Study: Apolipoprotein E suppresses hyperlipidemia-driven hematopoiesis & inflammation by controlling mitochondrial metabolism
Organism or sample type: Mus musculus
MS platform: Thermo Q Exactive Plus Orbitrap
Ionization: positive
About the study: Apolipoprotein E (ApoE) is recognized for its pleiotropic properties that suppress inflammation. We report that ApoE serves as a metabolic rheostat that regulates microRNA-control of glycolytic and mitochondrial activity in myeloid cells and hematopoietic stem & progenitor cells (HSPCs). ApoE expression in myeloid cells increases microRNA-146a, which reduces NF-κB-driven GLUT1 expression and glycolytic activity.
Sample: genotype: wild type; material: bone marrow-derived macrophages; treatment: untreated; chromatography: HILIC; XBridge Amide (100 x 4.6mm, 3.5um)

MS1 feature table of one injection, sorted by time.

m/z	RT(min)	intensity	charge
708.0789	12.20	7.4e5	1
369.0067	12.20	4.7e5	-
347.0249	12.20	4.0e5	1
342.0695	12.20	3.9e5	-
73.7897	12.20	2.8e5	-
430.1614	12.20	1.7e5	-
73.7885	12.20	1.5e5	-
702.0707	12.20	1.3e5	-
724.0530	12.20	9.8e4	-
384.9808	12.20	9.2e4	-
402.0979	12.20	7.8e4	-
83.0630	12.20	7.4e4	-
308.0641	12.20	7.0e4	-
766.0367	12.20	7.0e4	-
282.1185	12.20	6.1e4	-
296.1160	12.20	5.5e4	-
387.1270	12.20	5.2e4	-
138.0550	12.23	8.4e4	-
625.1144	12.25	1.1e6	1
646.0433	12.25	1.3e5	-
422.0358	12.25	1.1e5	-
630.0697	12.28	1.5e6	1
652.0518	12.28	6.2e5	1
204.0865	12.28	4.2e5	-
674.0328	12.28	3.0e5	-
271.1038	12.28	1.8e5	-
668.0262	12.28	1.3e5	-
690.0071	12.28	9.2e4	-
186.0762	12.28	8.2e4	-
346.0199	12.31	2.1e5	-
368.0019	12.31	9.3e4	-
231.0975	12.31	8.4e4	-
367.1344	12.31	7.8e4	-
349.0542	12.37	2.8e5	-
262.1036	12.37	1.1e5	-
371.0360	12.37	9.8e4	-
398.1288	12.37	7.6e4	-
158.1651	12.40	4.8e5	-
164.9301	12.40	2.6e5	-
483.1213	12.40	2.5e5	-
